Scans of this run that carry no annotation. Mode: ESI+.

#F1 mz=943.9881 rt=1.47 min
{80.9524, 157} / {346.8168, 130} / {511.1570, 204} / {569.7630, 120} / {651.6066, 88} / {657.6903, 143} / {689.0802, 190} / {689.2436, 69}
{851.6815, 125} / {910.0004, 102} / {922.0049, 55} / {943.9995, 999}

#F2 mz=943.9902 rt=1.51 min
{452.9485, 138} / {504.4421, 138} / {510.2663, 70} / {515.7198, 64} / {551.9415, 83} / {578.8452, 70} / {587.0464, 83} / {599.6161, 67}
{644.7053, 86} / {652.3253, 125} / {667.7905, 77} / {713.7548, 112} / {851.0461, 38} / {944.0013, 999}

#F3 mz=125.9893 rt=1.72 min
{84.9625, 999} / {85.9543, 123} / {102.9717, 395} / {120.9824, 92} / {122.0641, 92}

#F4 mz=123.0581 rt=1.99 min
{78.0363, 270} / {79.0537, 125} / {80.0522, 540} / {96.0462, 366} / {123.0595, 999}

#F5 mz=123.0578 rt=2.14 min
{80.0542, 562} / {105.8484, 38} / {106.0693, 115} / {123.0585, 999}

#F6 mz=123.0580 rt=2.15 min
{79.0460, 195} / {80.0521, 525} / {94.0299, 54} / {96.0504, 43} / {105.0730, 78} / {108.0612, 76} / {123.0568, 999}

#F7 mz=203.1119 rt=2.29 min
{77.0092, 999} / {81.0700, 98} / {85.9412, 98} / {90.9474, 89} / {93.0721, 92} / {95.0188, 564} / {96.0189, 107} / {99.0473, 95}
{113.0320, 104} / {119.0369, 98} / {119.0592, 124} / {123.0814, 245} / {125.0992, 89} / {133.9738, 109} / {135.0598, 95} / {161.0660, 92}
{184.0913, 92} / {184.1632, 89}

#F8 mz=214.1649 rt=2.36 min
{79.0252, 999} / {83.0522, 83} / {95.0178, 310} / {95.0904, 89} / {113.0200, 236} / {114.0238, 92} / {117.0634, 89} / {119.0230, 89}
{127.0335, 109} / {129.0498, 905} / {132.0293, 92} / {133.0333, 98} / {145.0478, 329} / {148.9830, 105} / {155.1294, 79} / {166.9529, 92}
{195.1356, 199} / {214.1647, 89}

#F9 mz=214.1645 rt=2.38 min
{75.0292, 144} / {77.0452, 266} / {79.0240, 999} / {79.0586, 83} / {81.0743, 133} / {95.0182, 123} / {97.0325, 112} / {99.0675, 133}
{107.0886, 92} / {110.0711, 77} / {113.0199, 370} / {114.0131, 94} / {129.0491, 377} / {149.0249, 77} / {157.0654, 77} / {173.1373, 123}
{191.1502, 112} / {212.1433, 85}

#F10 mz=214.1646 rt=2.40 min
{75.0297, 163} / {77.0457, 102} / {78.9851, 53} / {79.0241, 999} / {80.0249, 72} / {81.0730, 85} / {87.0266, 60} / {93.0404, 125}
{93.0735, 94} / {95.0173, 163} / {95.0564, 76} / {95.0905, 77} / {97.0321, 85} / {102.0627, 58} / {121.0329, 68} / {129.0506, 158}
{135.0862, 86} / {191.1521, 104}

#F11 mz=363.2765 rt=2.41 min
{77.0448, 113} / {91.0571, 73} / {95.0884, 125} / {97.1060, 71} / {121.0147, 148} / {133.1031, 117} / {137.0110, 433} / {137.1001, 73}
{138.9928, 143} / {153.0086, 460} / {155.0202, 517} / {157.0016, 219} / {171.0165, 999} / {171.1078, 90} / {172.0178, 104} / {245.1152, 71}
{251.1546, 186} / {363.2801, 78}

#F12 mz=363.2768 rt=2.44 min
{95.0528, 48} / {121.0153, 119} / {137.0122, 215} / {138.0119, 42} / {139.0272, 46} / {153.0065, 164} / {155.0229, 381} / {157.0008, 60}
{171.0169, 999} / {172.0167, 56} / {173.0133, 168}

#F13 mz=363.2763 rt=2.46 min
{75.0292, 57} / {77.0461, 43} / {79.0230, 44} / {93.0400, 77} / {95.0888, 43} / {105.0469, 52} / {121.0137, 198} / {137.0106, 310}
{138.9838, 66} / {153.0047, 382} / {155.0206, 369} / {157.0011, 193} / {158.0048, 52} / {171.0179, 999} / {172.0185, 111} / {173.0148, 128}
{189.0253, 49} / {251.1549, 98}

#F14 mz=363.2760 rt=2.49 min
{94.0393, 66} / {95.0878, 44} / {99.0468, 51} / {111.0496, 46} / {119.0013, 84} / {121.0167, 176} / {137.0106, 335} / {138.9945, 79}
{139.0240, 42} / {153.0063, 272} / {155.0219, 373} / {157.0022, 115} / {171.0165, 999} / {172.0143, 85} / {251.1522, 61}

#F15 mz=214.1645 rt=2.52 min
{75.0297, 59} / {77.0081, 59} / {77.0454, 54} / {79.0244, 999} / {80.0249, 77} / {81.0059, 53} / {81.0724, 50} / {85.0513, 47}
{93.0380, 69} / {95.0183, 106} / {95.0894, 76} / {97.0336, 121} / {103.0625, 47} / {117.0752, 172} / {129.0486, 68} / {136.0879, 44}
{173.1400, 100} / {191.1478, 109}

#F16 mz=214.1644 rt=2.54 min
{75.0294, 195} / {77.0436, 97} / {79.0240, 999} / {80.0241, 97} / {81.0026, 136} / {93.0387, 108} / {95.0191, 221} / {97.0480, 90}
{99.0198, 115} / {113.0287, 146} / {117.0767, 103} / {119.0727, 72} / {131.9338, 74} / {135.0863, 74} / {153.1116, 65} / {155.0040, 62}
{173.1399, 77} / {193.1482, 62}

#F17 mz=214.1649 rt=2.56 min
{75.0292, 117} / {77.0083, 152} / {77.0429, 114} / {79.0248, 999} / {81.0402, 50} / {85.0511, 51} / {93.0388, 61} / {95.0199, 186}
{105.0443, 55} / {117.0789, 62} / {135.0750, 65} / {155.1307, 123} / {172.0867, 45} / {173.1362, 92} / {182.0616, 44} / {191.1520, 110}

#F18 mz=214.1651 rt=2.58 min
{75.0298, 159} / {76.0310, 40} / {77.0102, 112} / {77.0399, 52} / {78.0096, 40} / {79.0240, 999} / {80.0229, 116} / {93.0395, 71}
{95.0199, 174} / {97.0339, 214} / {99.0653, 88} / {100.0596, 48} / {103.0633, 44} / {115.0592, 44} / {123.9803, 42} / {135.0919, 43}
{173.1414, 99} / {210.1595, 62}

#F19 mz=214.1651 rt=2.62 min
{75.0284, 140} / {77.0087, 180} / {77.0458, 116} / {79.0250, 999} / {85.0506, 77} / {90.9051, 74} / {93.9630, 124} / {95.0208, 185}
{95.0528, 79} / {97.0311, 106} / {97.0475, 211} / {99.0664, 108} / {113.0308, 92} / {113.0807, 135} / {117.0748, 296} / {129.0741, 82}
{155.1303, 77} / {209.1598, 114}

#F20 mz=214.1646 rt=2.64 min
{77.0068, 89} / {79.0236, 999} / {81.0047, 73} / {85.9483, 60} / {90.9055, 46} / {95.0176, 62} / {97.0350, 133} / {97.0486, 113}
{99.0641, 62} / {102.9698, 56} / {109.0993, 66} / {111.0660, 67} / {117.0721, 139} / {131.9321, 52} / {133.1050, 85} / {155.1319, 62}
{173.1379, 62} / {192.1568, 66}

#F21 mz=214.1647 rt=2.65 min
{75.0261, 137} / {75.8893, 99} / {77.0088, 123} / {79.0240, 999} / {81.0024, 73} / {82.0712, 62} / {87.0450, 67} / {93.1276, 113}
{97.0342, 75} / {103.0603, 133} / {107.0576, 66} / {116.9732, 67} / {117.0757, 125} / {118.0801, 73} / {129.0516, 95} / {172.0887, 72}
{173.1400, 89} / {191.1481, 119}

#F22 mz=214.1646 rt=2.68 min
{77.0087, 72} / {78.9862, 86} / {79.0242, 999} / {81.0710, 78} / {90.0464, 64} / {93.0385, 83} / {94.0325, 106} / {95.0178, 348}
{96.9977, 72} / {103.0327, 78} / {103.9674, 58} / {106.0766, 92} / {113.0224, 114} / {118.0761, 131} / {149.9453, 117} / {162.9360, 75}
{173.1393, 103} / {191.1555, 78}

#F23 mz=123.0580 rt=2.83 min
{80.0527, 999} / {80.9419, 125} / {96.0459, 280} / {123.0603, 765}

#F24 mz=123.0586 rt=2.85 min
{78.0352, 135} / {80.0520, 811} / {80.9313, 164} / {83.0635, 469} / {95.0879, 124} / {97.0542, 124} / {98.9524, 267} / {100.9454, 92}
{123.0575, 999}

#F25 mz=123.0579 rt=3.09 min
{80.0532, 583} / {80.9331, 174} / {96.0487, 560} / {96.0964, 42} / {98.9469, 76} / {100.9385, 91} / {100.9585, 125} / {123.0575, 999}

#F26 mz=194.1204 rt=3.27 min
{107.0526, 469} / {127.0536, 137} / {135.0280, 53} / {135.0481, 999} / {194.1171, 95}

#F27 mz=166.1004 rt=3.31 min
{83.0629, 335} / {96.0684, 138} / {101.9492, 49} / {102.9509, 99} / {119.9527, 99} / {124.0911, 999} / {125.0904, 102} / {142.9700, 125}
{166.0976, 207}

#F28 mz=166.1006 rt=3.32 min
{83.0651, 160} / {105.0490, 55} / {120.0804, 46} / {124.0885, 999} / {125.0709, 66} / {166.1002, 134}

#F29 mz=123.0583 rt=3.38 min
{79.9415, 68} / {80.0529, 409} / {83.0604, 172} / {94.9012, 96} / {96.0489, 88} / {98.9458, 317} / {123.0577, 999}

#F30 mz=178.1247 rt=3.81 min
{91.0575, 999} / {116.9711, 98} / {119.0565, 211} / {136.9608, 130} / {148.0898, 88} / {148.9301, 123} / {153.9420, 77} / {178.1224, 320}

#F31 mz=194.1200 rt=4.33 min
{79.0547, 92} / {89.0239, 107} / {95.0520, 53} / {107.0517, 568} / {109.9588, 107} / {110.9397, 118} / {119.0748, 46} / {135.0456, 999}
{136.0485, 107} / {147.1188, 156} / {149.9618, 80} / {194.1191, 179}

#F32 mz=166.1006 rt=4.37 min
{82.0642, 86} / {107.0609, 251} / {108.0787, 95} / {124.0910, 999} / {125.8945, 46}

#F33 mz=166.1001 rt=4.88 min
{83.0642, 254} / {84.0471, 114} / {92.9514, 51} / {101.9519, 50} / {107.0639, 114} / {116.9729, 50} / {119.9606, 65} / {120.9454, 73}
{124.0893, 999} / {124.9603, 67} / {125.0952, 60} / {166.0997, 97}

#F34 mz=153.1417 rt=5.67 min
{124.1018, 107} / {125.0917, 113} / {125.1147, 77} / {137.0814, 107} / {153.1423, 999}

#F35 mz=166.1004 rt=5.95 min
{80.0525, 63} / {83.0633, 209} / {107.0728, 42} / {119.9558, 68} / {122.0740, 96} / {124.0897, 999} / {125.0114, 77} / {166.1023, 137}

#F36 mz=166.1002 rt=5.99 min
{83.0610, 88} / {84.0491, 144} / {124.0904, 999} / {143.9781, 54} / {148.0912, 149} / {166.1000, 131}

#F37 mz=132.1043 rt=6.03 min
{74.9401, 48} / {86.1002, 999} / {106.0171, 345} / {115.9646, 84} / {121.9699, 323}

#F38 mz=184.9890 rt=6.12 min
{81.0688, 177} / {90.9489, 111} / {93.0375, 140} / {102.9597, 185} / {116.9739, 999} / {117.9844, 222} / {123.1157, 119} / {144.9357, 49}

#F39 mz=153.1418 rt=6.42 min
{81.0633, 119} / {94.9042, 110} / {96.0846, 119} / {124.0779, 69} / {153.1435, 999}

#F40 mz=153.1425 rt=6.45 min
{83.0628, 99} / {95.0664, 107} / {96.0835, 83} / {111.0925, 67} / {125.1087, 64} / {127.1077, 38} / {153.1408, 999}

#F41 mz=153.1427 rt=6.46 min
{92.9101, 77} / {96.0837, 114} / {111.0624, 116} / {116.9721, 68} / {125.1114, 181} / {153.1409, 999}

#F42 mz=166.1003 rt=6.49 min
{83.0640, 213} / {124.0890, 999} / {126.0593, 44} / {148.0910, 42} / {166.1002, 122}

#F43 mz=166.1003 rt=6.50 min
{77.0432, 42} / {83.0630, 232} / {84.0487, 102} / {107.0656, 42} / {124.0899, 999} / {126.0654, 64} / {142.9783, 43} / {166.1008, 91}

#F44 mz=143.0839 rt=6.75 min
{84.0575, 47} / {92.9574, 79} / {98.9585, 59} / {101.0719, 188} / {116.1256, 70} / {116.9742, 99} / {121.9673, 999} / {124.9766, 93}
{131.9649, 113}

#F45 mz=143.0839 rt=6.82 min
{84.0490, 75} / {101.0783, 67} / {116.9756, 48} / {121.9694, 999} / {131.9656, 101}

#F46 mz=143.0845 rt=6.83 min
{84.0475, 113} / {98.9474, 68} / {108.9453, 49} / {116.9745, 70} / {119.0350, 66} / {121.9676, 999} / {122.0154, 58} / {123.9718, 51}
{124.0338, 47} / {131.9658, 107}

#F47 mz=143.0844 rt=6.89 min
{80.9434, 54} / {84.0869, 49} / {101.0742, 139} / {121.9477, 40} / {121.9690, 999} / {131.9643, 195}

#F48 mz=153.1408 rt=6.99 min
{94.0288, 52} / {96.0858, 103} / {110.0732, 72} / {125.1115, 114} / {126.9538, 31} / {135.0959, 74} / {153.1423, 999}

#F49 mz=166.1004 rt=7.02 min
{83.0635, 178} / {84.0482, 46} / {124.0897, 999} / {125.0889, 46} / {166.1020, 163}

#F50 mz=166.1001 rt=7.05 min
{83.0643, 210} / {84.0491, 101} / {124.0893, 999} / {125.0929, 73} / {166.1014, 135}

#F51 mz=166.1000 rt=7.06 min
{80.0528, 49} / {83.0657, 176} / {84.0478, 106} / {107.0639, 41} / {124.0903, 999} / {125.0743, 48} / {125.0910, 66} / {166.1014, 166}

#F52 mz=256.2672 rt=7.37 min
{88.0782, 364} / {89.0820, 172} / {95.9196, 89} / {116.1101, 59} / {154.1659, 59} / {162.0861, 187} / {214.1206, 123} / {214.2142, 54}
{215.1085, 153} / {239.1667, 143} / {240.1089, 123} / {241.1559, 187} / {256.2644, 999}

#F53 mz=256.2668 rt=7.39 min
{82.0772, 129} / {83.0870, 97} / {84.0831, 97} / {88.0790, 75} / {107.0901, 86} / {111.0779, 108} / {130.1217, 51} / {146.0828, 89}
{149.1068, 102} / {152.0636, 124} / {170.1576, 59} / {199.0606, 46} / {211.1133, 113} / {239.0835, 62} / {256.2648, 999}

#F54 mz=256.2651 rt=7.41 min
{95.0858, 131} / {97.1047, 88} / {146.1018, 112} / {153.0540, 94} / {155.0600, 121} / {185.0574, 125} / {195.0914, 79} / {214.1213, 76}
{256.2663, 999}

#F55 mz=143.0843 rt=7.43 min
{98.9510, 137} / {116.9725, 50} / {121.9684, 999} / {131.9640, 110}

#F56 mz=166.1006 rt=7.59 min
{83.0643, 130} / {84.0484, 110} / {107.0631, 50} / {124.0892, 999} / {125.0914, 60}

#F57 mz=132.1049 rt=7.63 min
{80.9423, 102} / {86.0991, 426} / {97.0124, 166} / {97.0708, 86} / {98.0101, 111} / {98.9544, 72} / {108.9451, 50} / {117.0579, 77}
{118.9700, 58} / {121.9701, 999} / {123.9694, 94}

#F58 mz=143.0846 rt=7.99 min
{84.0482, 106} / {101.0737, 104} / {121.9681, 999} / {131.9623, 187}

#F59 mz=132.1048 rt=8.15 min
{80.9452, 91} / {86.1000, 705} / {87.1000, 51} / {105.0503, 76} / {121.9710, 999} / {123.9677, 109}

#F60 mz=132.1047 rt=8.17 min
{86.0989, 506} / {108.9459, 160} / {115.9653, 281} / {116.0527, 118} / {121.9696, 999} / {122.9710, 83}

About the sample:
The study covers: Mus musculus, Leishmania major
MS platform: maXis
Study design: Mice were infected with Leishmania major in the footpad, and infected and uninfected footpad tissue was collected to profile host metabolite changes in cutaneous leishmaniasis. Tissue was extracted with aqueous and organic solvents and analysed by untargeted LC-MS/MS.
Project: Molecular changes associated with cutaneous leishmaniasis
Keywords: Leishmania major, cutaneous leishmaniasis, footpads, cell culture, parasite
